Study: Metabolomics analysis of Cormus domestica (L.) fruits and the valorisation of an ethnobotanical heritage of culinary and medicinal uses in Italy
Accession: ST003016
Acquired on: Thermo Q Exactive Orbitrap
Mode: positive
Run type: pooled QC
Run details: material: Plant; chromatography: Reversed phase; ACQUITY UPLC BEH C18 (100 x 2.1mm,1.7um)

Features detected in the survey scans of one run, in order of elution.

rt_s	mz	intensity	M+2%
2	255.2314	2.0e6	-
2	283.2628	1.7e6	-
2	97.0282	1.5e6	-
2	99.0439	1.7e6	-
4	172.9921	2.3e6	-
4	183.0860	1.7e6	-
5	391.2836	1.1e6	-
5	143.0336	1.6e6	-
7	103.0388	1.3e6	-
9	102.9700	4.3e6	-
14	127.0387	5.7e6	-
14	85.0282	2.3e6	-
14	143.0336	1.5e6	-
15	98.9840	1.1e6	-
15	129.0519	4.2e6	-
15	143.0336	1.5e6	-
17	122.0962	2.1e6	-
18	102.1275	3.2e6	-
19	102.9701	4.2e6	-
21	118.0860	6.4e6	-
22	113.0231	1.4e6	-
22	164.9842	1.7e6	-
23	150.9685	3.1e6	-
23	104.9632	2.3e6	-
23	173.9845	1.3e6	-
23	84.9595	8.5e6	-
23	125.0387	3.9e6	-
23	159.9688	2.4e6	-
23	113.9635	1.7e6	-
23	161.9693	1.4e6	-
23	153.0333	1.0e6	-
23	111.0231	3.9e6	-
23	139.0179	2.0e6	-
24	191.0224	2.2e6	-
24	90.5257	1.7e6	-
24	167.0127	1.6e6	-
24	179.0397	9.7e6	17
24	106.9630	7.0e6	-
24	100.0242	4.7e6	14
24	152.0093	3.8e6	-
24	239.9662	3.0e6	-
24	82.0136	2.4e6	-
24	92.0246	2.3e6	-
24	70.9794	2.2e6	-
24	129.0030	2.1e6	-
24	89.1071	2.0e6	-
24	159.0499	2.0e6	-
24	258.9275	1.8e6	-
24	360.9237	1.7e6	-
24	257.9767	1.7e6	-
24	220.9432	1.4e6	-
24	256.9294	1.4e6	-
24	184.9597	1.3e6	-
24	118.0347	1.2e6	-
24	160.9928	1.2e6	-
24	183.9627	1.1e6	-
24	173.0657	1.1e6	-
24	194.9810	1.1e6	-
24	132.0503	1.0e6	-
24	162.0428	1.0e6	-
25	181.0016	9.2e6	-
25	146.0295	9.1e6	14
25	198.9396	8.6e6	14
25	165.0605	8.6e6	12
25	171.9914	7.8e6	-
25	156.0139	7.6e6	-
25	111.0093	7.5e6	6
25	218.9478	7.5e6	-
25	161.0292	7.5e6	13
25	246.9435	7.2e6	-
25	138.9912	5.9e6	-
25	151.0350	5.4e6	-
25	217.9507	5.3e6	-
25	160.0452	5.3e6	-
25	114.0398	5.0e6	-
25	88.9524	4.8e6	-
25	166.0248	4.8e6	-
25	262.9922	4.7e6	-
25	241.9991	4.7e6	-
25	346.9081	4.6e6	11
25	177.0067	4.0e6	-
25	138.9890	4.0e6	-
25	176.9704	3.9e6	-
25	149.9526	3.9e6	-
25	140.9522	3.7e6	-
25	182.9620	3.6e6	-
25	330.9306	3.6e6	22
25	124.9735	3.4e6	-
25	250.9384	3.3e6	-
25	442.8776	3.2e6	-
25	328.8975	3.2e6	-
25	251.1597	3.0e6	-
25	73.0133	3.0e6	-
25	286.9583	2.9e6	51
25	265.0227	2.7e6	-
25	109.0344	2.6e6	-
25	182.9021	2.3e6	-
25	174.0245	2.3e6	-
25	344.9462	2.2e6	-
25	152.9683	2.2e6	-
25	256.0148	2.2e6	-
25	142.9491	2.0e6	-
25	93.0214	2.0e6	-
25	240.9167	1.9e6	-
25	254.9323	1.7e6	-
25	272.9430	1.7e6	-
25	348.9412	1.7e6	-
25	458.8552	1.7e6	-
25	398.9050	1.6e6	-
25	129.9789	1.6e6	-
25	174.0608	1.6e6	-
25	344.8750	1.6e6	-
25	174.9911	1.5e6	-
25	144.9478	1.5e6	-
25	72.0806	1.4e6	-
25	312.9199	1.4e6	-
25	223.9887	1.4e6	-
25	362.8854	1.4e6	-
25	268.9474	1.3e6	-
25	153.9482	1.3e6	-
25	274.9399	1.3e6	-
25	256.8943	1.3e6	-
25	177.0241	1.3e6	-
25	175.0449	1.3e6	-
25	426.9002	1.3e6	-
25	222.9783	1.2e6	-
25	400.9381	1.1e6	-
25	416.9154	1.1e6	-
25	188.0402	1.1e6	-
25	270.9099	1.1e6	-
25	70.9976	1.0e6	-
25	255.9438	1.0e6	-
25	77.0082	1.0e6	-
25	251.0608	1.0e6	-
25	260.9239	1.0e6	-
25	249.0451	4.3e6	-
25	144.9805	3.8e6	-
25	158.9629	2.5e6	-
25	151.9494	2.2e6	-
25	195.0173	1.9e6	-
25	264.9541	1.9e6	-
25	160.9596	1.6e6	-
25	362.9567	1.5e6	-
25	162.0072	1.2e6	-
25	70.9804	1.2e6	-
25	110.9600	1.1e6	-
25	130.0861	1.8e6	-
26	156.0419	4.2e6	-
26	156.0765	1.5e6	-
26	234.1809	1.4e6	-
26	188.1755	1.2e6	-
26	189.0521	1.1e6	-
26	252.8821	8.4e6	-
26	404.8272	7.6e6	41
26	488.7886	6.7e6	-
26	420.8046	4.7e6	-
26	238.9024	3.8e6	-
26	338.8413	3.0e6	-
26	472.8144	1.8e6	-
26	168.9208	1.8e6	-
26	304.8919	1.8e6	-
26	388.8532	1.3e6	-
26	422.8023	1.2e6	-
26	254.8802	1.2e6	-
26	324.8614	1.1e6	-
26	504.7659	3.1e6	-
26	490.7864	2.9e6	-
26	572.7502	2.8e6	-
26	526.7568	1.0e7	44
26	442.7954	9.5e6	41
26	358.8342	9.3e6	-
26	190.9116	7.5e6	-
26	294.8430	7.3e6	-
26	546.7270	4.7e6	-
26	610.7180	3.2e6	-
26	251.0304	2.8e6	-
26	213.0744	2.6e6	-
26	360.8321	2.5e6	-
26	210.8818	2.4e6	-
26	112.8955	1.9e6	-
26	126.9205	1.8e6	-
26	106.9504	1.6e6	-
26	378.8039	1.5e6	-
26	192.9098	1.2e6	-
26	510.7829	1.1e6	-
26	696.6779	1.1e6	-
26	258.8990	1.0e6	-
27	626.6919	9.2e6	-
27	628.6902	6.2e6	-
27	320.2347	5.0e6	-
27	710.6532	4.4e6	-
27	462.7652	3.9e6	-
27	712.6517	3.0e6	-
27	794.6147	2.8e6	-
27	218.0422	2.6e6	-
27	694.6791	2.1e6	-
27	612.7162	1.8e6	-
27	796.6131	1.7e6	-
27	630.6890	1.5e6	-
27	265.1115	1.4e6	-
27	778.6405	1.3e6	-
27	862.6015	1.2e6	-
27	181.9613	5.2e6	-
27	214.8496	4.5e6	-
27	166.9504	3.9e6	-
27	208.9721	3.4e6	-
27	262.0684	1.5e6	-
27	176.8938	2.9e6	-
27	105.1039	2.4e6	-
27	164.1278	1.2e6	-
28	309.0577	9.6e6	-
28	387.1466	8.8e6	-
28	385.1311	7.2e6	-
28	175.1186	6.1e6	-
28	397.0739	4.2e6	-
28	395.0577	3.8e6	-
28	235.0208	3.6e6	-
28	217.0107	3.3e6	-
28	203.0315	3.0e6	-
28	191.0310	2.9e6	-
28	288.1287	2.5e6	-
28	189.0156	2.0e6	-
28	298.0632	1.7e6	-
28	272.1334	6.1e6	-
28	281.0628	4.7e6	-
28	122.0809	4.3e6	-
28	545.1481	3.5e6	-
28	384.0798	1.6e6	-
28	368.1239	1.6e6	-
28	86.0598	8.4e6	-
28	270.1178	7.1e6	-
28	265.0913	6.3e6	-
28	252.1072	5.5e6	-
28	687.1734	3.1e6	-
28	102.0547	2.8e6	-
28	309.1286	2.5e6	-
28	132.0652	2.5e6	-
28	295.1130	2.1e6	-
28	353.0837	1.7e6	-
28	84.0442	1.7e6	-
28	150.0758	1.3e6	-
28	275.1120	1.1e6	-
29	487.1649	1.0e7	-
29	247.0573	7.9e6	-
29	451.1437	4.0e6	-
29	293.0627	3.6e6	-
29	149.0264	3.1e6	-
29	427.1439	3.0e6	-
29	223.0920	2.7e6	-
29	243.1183	2.2e6	-
29	327.1282	2.2e6	-
29	345.0578	2.0e6	-
29	100.0754	2.0e6	-
29	194.1019	2.0e6	-
29	430.1550	1.9e6	-
29	507.1912	1.0e7	-
29	110.0598	8.7e6	-
29	211.0596	8.0e6	-
29	291.1065	5.3e6	-
29	649.2175	5.3e6	-
29	129.0653	4.5e6	-
29	282.1180	3.6e6	-
29	328.1054	3.5e6	-
29	135.0438	2.6e6	-
29	469.1544	2.5e6	-
29	414.1597	2.2e6	-
29	432.1706	1.7e6	-
29	157.0605	1.6e6	-
29	264.1073	1.1e6	-
29	255.0970	9.8e6	-
29	327.1172	9.5e6	-
29	181.0491	8.3e6	-
29	169.0491	6.5e6	-
29	190.1434	6.2e6	-
29	193.0491	5.9e6	-
29	123.0550	5.7e6	-
29	187.0598	5.7e6	-
29	286.0917	5.4e6	-
29	151.0386	4.9e6	-
29	310.1127	4.1e6	-
29	236.1123	4.1e6	-
29	171.0760	3.4e6	-
29	277.0903	3.0e6	-
29	161.0916	2.8e6	-
29	339.1283	2.7e6	-
29	440.1755	2.5e6	-
29	490.1760	2.0e6	-
29	213.0753	1.9e6	-
29	513.1205	1.8e6	-
29	446.1862	1.7e6	-
29	386.1651	1.6e6	-
29	113.0706	1.4e6	-
30	131.1176	1.0e7	-
30	296.1335	9.7e6	-
30	256.0810	8.8e6	-
30	176.0913	7.1e6	-
30	191.1022	6.1e6	-
30	246.0603	5.7e6	-
30	118.0745	4.6e6	-
30	114.0912	3.4e6	-
30	235.0596	3.1e6	-
30	243.0857	2.7e6	-
30	273.0964	2.7e6	-
30	167.0918	1.8e6	-
30	177.0541	1.7e6	-
30	126.0659	1.6e6	-
30	370.1699	1.5e6	-
30	143.0812	1.5e6	-
30	228.0497	1.5e6	-
30	505.1752	1.1e6	-
30	218.0737	1.1e6	-
30	251.0757	1.0e6	-
30	263.0757	1.0e7	-
30	132.1016	9.5e6	-
30	144.1016	7.4e6	-
30	261.0600	7.1e6	-
30	186.0757	7.0e6	-
30	202.1069	6.6e6	-
30	295.1020	6.6e6	-
30	244.0925	6.0e6	-
30	124.0390	5.8e6	-
30	164.0914	5.5e6	-
30	148.0964	5.4e6	-
30	102.1275	5.4e6	-
30	194.1171	5.0e6	-
30	337.0526	4.0e6	-
30	217.1291	3.8e6	-
30	187.1073	3.7e6	-
30	162.1122	3.5e6	-
30	291.1296	3.3e6	-
30	314.0911	3.1e6	-
30	190.1068	3.1e6	-
30	259.1284	3.0e6	-
30	219.0970	2.9e6	-
30	173.0918	2.8e6	-
30	351.0683	2.8e6	-
30	232.1174	2.7e6	-
30	224.1123	2.7e6	-
30	260.1124	2.7e6	-
30	208.1176	2.6e6	-
30	195.0647	2.6e6	-
30	248.1124	2.5e6	-
30	142.0860	2.3e6	-
30	178.1069	2.2e6	-
30	290.1231	2.1e6	-
30	384.1495	2.0e6	-
30	176.1027	2.0e6	-
30	215.1386	1.9e6	-
30	441.1228	1.8e6	-
30	146.0446	1.7e6	-
30	192.1227	1.7e6	-
30	137.0594	1.7e6	-
30	287.0765	1.7e6	-
30	200.0912	1.5e6	-
30	310.1491	1.5e6	-
30	203.1021	1.5e6	-
30	321.1169	1.5e6	-
30	650.2198	1.4e6	-
30	343.1229	1.4e6	-
30	324.1286	1.4e6	-
30	246.1081	1.3e6	-
30	366.1392	1.2e6	-
30	224.0948	1.2e6	-
30	423.0890	9.1e6	-
30	91.0387	7.8e6	-
30	218.1019	7.8e6	-
30	220.1174	5.7e6	-
30	139.0498	5.2e6	-
30	82.0649	5.2e6	-
30	189.1229	5.0e6	-
30	192.0861	4.7e6	-
30	172.0963	4.2e6	-
30	158.0809	4.2e6	-
30	348.0697	4.2e6	-
30	152.0703	4.1e6	-
30	123.0438	4.1e6	-
30	332.1335	3.9e6	-
30	178.0706	3.8e6	-
30	220.0811	3.8e6	-
30	247.1284	3.7e6	-
30	305.0854	3.6e6	-
30	174.1121	3.6e6	-
30	280.1023	3.6e6	-
30	250.0916	3.5e6	-
30	178.1223	3.4e6	-
30	167.0368	3.4e6	-
30	219.1334	3.3e6	-
30	171.0648	3.2e6	-
30	243.0495	3.1e6	-
30	188.1276	3.1e6	-
30	225.0752	3.0e6	-
30	235.0808	3.0e6	-
30	175.1075	2.9e6	-
30	256.1287	2.8e6	-
30	216.0863	2.7e6	-
30	125.0594	2.3e6	-
30	114.0547	2.3e6	-
30	217.1179	2.3e6	-
30	168.0877	2.2e6	-
30	219.0846	2.1e6	-
